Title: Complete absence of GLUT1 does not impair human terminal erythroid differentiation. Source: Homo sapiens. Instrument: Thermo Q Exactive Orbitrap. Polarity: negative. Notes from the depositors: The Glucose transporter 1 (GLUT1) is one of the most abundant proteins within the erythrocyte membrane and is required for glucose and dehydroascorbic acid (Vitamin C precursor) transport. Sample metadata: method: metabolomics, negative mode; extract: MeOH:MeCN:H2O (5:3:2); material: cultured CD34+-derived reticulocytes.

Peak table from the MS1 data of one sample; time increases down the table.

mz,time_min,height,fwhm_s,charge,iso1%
172.1413,3.26,6.9e3,8,-,-
125.0593,3.26,6.3e3,5,-,-
570.4653,3.27,4.5e4,5,1,38
594.5098,3.27,1.4e4,6,-,-
597.4845,3.28,1.5e4,5,-,-
215.1282,3.28,7.0e3,6,-,-
580.4941,3.28,1.1e4,5,-,-
369.3007,3.28,8.7e3,3,-,-
454.2731,3.28,6.5e3,4,-,-
141.0907,3.30,6.2e3,3,-,-
508.3407,3.30,6.1e3,4,-,-
809.5163,3.30,8.2e3,6,-,-
126.9035,3.31,1.4e4,32,-,-
160.9368,3.31,7.1e3,4,-,-
671.4473,3.31,7.0e3,2,2,113
677.4493,3.31,6.5e3,4,-,-
295.2639,3.32,2.6e4,2,-,-
99.0072,3.32,8.5e3,16,-,-
80.9635,3.32,5.9e3,7,-,-
611.3289,3.32,8.1e3,2,-,-
446.2410,3.32,6.4e3,6,-,-
822.6491,3.33,7.1e3,3,-,-
408.2679,3.33,6.6e3,4,-,-
392.3197,3.33,6.6e3,3,-,-
365.0879,3.33,6.4e3,5,-,-
145.0494,3.34,1.7e4,8,-,-
125.8985,3.34,1.2e4,3,-,-
144.0441,3.34,7.2e3,8,-,-
850.4682,3.34,7.2e3,3,-,-
791.5429,3.34,6.2e3,5,-,-
369.3005,3.35,1.6e4,3,-,-
643.5753,3.35,1.1e4,12,-,-
843.5922,3.35,6.7e3,5,-,-
855.5926,3.35,6.0e3,7,-,-
229.1439,3.35,5.7e3,3,-,-
187.1329,3.35,6.4e3,5,-,-
140.0339,3.35,6.3e3,7,-,-
713.4916,3.36,1.8e4,13,-,-
163.0420,3.36,7.0e3,5,-,-
162.9125,3.36,5.5e3,3,-,-
